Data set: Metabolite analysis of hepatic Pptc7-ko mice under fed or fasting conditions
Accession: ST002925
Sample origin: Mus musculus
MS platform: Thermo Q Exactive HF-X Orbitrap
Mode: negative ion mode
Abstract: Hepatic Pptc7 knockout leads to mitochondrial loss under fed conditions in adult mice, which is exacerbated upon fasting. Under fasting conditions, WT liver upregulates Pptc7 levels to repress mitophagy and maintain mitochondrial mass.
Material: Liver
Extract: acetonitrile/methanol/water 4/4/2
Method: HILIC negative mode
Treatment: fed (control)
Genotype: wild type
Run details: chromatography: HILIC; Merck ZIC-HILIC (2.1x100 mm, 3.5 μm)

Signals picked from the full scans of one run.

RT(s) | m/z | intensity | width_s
269 | 103.058 | 1.4e6 | 23
269 | 640.314 | 1.2e6 | 40
269 | 103.021 | 9.6e5 | 3
270 | 119.975 | 2.9e6 | 3
270 | 102.971 | 2.9e6 | 5
270 | 103.106 | 2.8e6 | 5
270 | 87.044 | 9.5e5 | 48
272 | 85.003 | 1.9e6 | 11
272 | 103.020 | 1.3e6 | 10
272 | 162.041 | 7.9e5 | 26
273 | 134.046 | 1.3e6 | 7
273 | 120.995 | 1.1e6 | 48
276 | 516.288 | 3.5e6 | 15
277 | 85.003 | 2.0e6 | 5
277 | 296.070 | 8.8e5 | 44
277 | 418.922 | 8.1e5 | 37
277 | 186.046 | 7.4e5 | 51
277 | 298.987 | 6.4e5 | 47
278 | 119.975 | 2.7e6 | 8
280 | 102.971 | 3.9e6 | 10
280 | 103.106 | 3.2e6 | 10
280 | 85.003 | 2.0e6 | 6
280 | 80.962 | 1.3e6 | 11
280 | 103.020 | 1.3e6 | 6
280 | 78.963 | 1.2e6 | 11
280 | 230.072 | 8.0e5 | 38
280 | 116.927 | 3.5e6 | 5
280 | 71.013 | 2.5e6 | 22
283 | 358.954 | 2.0e6 | 49
283 | 102.019 | 8.2e5 | 149
283 | 167.851 | 6.5e5 | 28
284 | 252.935 | 3.0e6 | 22
284 | 105.043 | 1.6e6 | 61
284 | 71.013 | 2.8e6 | 3
284 | 80.868 | 1.6e6 | 11
284 | 78.872 | 1.4e6 | 11
285 | 165.894 | 1.7e6 | 21
285 | 254.882 | 6.4e5 | 18
286 | 134.046 | 1.5e6 | 145
286 | 271.949 | 9.2e5 | 22
286 | 254.933 | 3.2e6 | 21
286 | 85.003 | 1.9e6 | 5
286 | 163.896 | 1.7e6 | 20
286 | 103.019 | 1.2e6 | 3
286 | 91.029 | 1.1e6 | 18
286 | 169.849 | 9.3e5 | 27
287 | 273.947 | 1.1e6 | 17
287 | 103.059 | 1.0e6 | 10
290 | 116.927 | 3.5e6 | 20
290 | 103.020 | 1.3e6 | 16
290 | 85.028 | 1.2e6 | 79
290 | 124.987 | 6.1e5 | 47
291 | 84.950 | 3.2e6 | 14
291 | 79.956 | 7.6e5 | 19
292 | 112.987 | 3.8e6 | 79
292 | 85.003 | 1.9e6 | 3
292 | 122.975 | 1.5e6 | 35
292 | 129.018 | 5.6e6 | 167
292 | 71.013 | 3.2e6 | 46
293 | 103.108 | 1.3e6 | 3
293 | 80.964 | 6.2e5 | 18
293 | 140.985 | 5.9e5 | 5
294 | 91.029 | 9.7e5 | 8
294 | 111.008 | 4.1e6 | 130
294 | 174.011 | 6.1e5 | 49
295 | 347.025 | 9.2e5 | 36
296 | 79.956 | 9.2e5 | 4
296 | 145.013 | 1.4e6 | 66
298 | 99.008 | 4.9e6 | 73
298 | 84.950 | 2.9e6 | 6
299 | 167.016 | 8.4e5 | 3
299 | 165.878 | 2.0e6 | 3
299 | 208.064 | 1.7e6 | 23
299 | 166.154 | 1.6e6 | 3
299 | 144.001 | 1.1e6 | 60
299 | 91.029 | 9.4e5 | 4
300 | 312.112 | 2.6e6 | 22
300 | 83.013 | 8.8e5 | 65
303 | 91.029 | 1.1e6 | 3
303 | 79.956 | 1.0e6 | 6
304 | 84.950 | 3.0e6 | 11
304 | 167.016 | 1.0e6 | 6
306 | 116.927 | 3.7e6 | 10
306 | 194.049 | 5.9e5 | 19
307 | 79.956 | 1.3e6 | 4
307 | 292.047 | 1.0e6 | 33
307 | 167.016 | 1.1e6 | 3
312 | 119.975 | 2.7e6 | 8
312 | 91.029 | 1.2e6 | 3
312 | 165.979 | 8.8e5 | 21
312 | 103.020 | 7.4e5 | 11
313 | 85.003 | 2.2e6 | 22
313 | 106.980 | 1.3e6 | 47
314 | 79.956 | 1.4e6 | 7
315 | 103.058 | 6.0e5 | 12
315 | 91.029 | 1.0e6 | 4
317 | 163.060 | 2.8e6 | 22
317 | 267.108 | 1.7e6 | 28
317 | 206.066 | 1.5e6 | 14
317 | 255.160 | 6.3e5 | 31
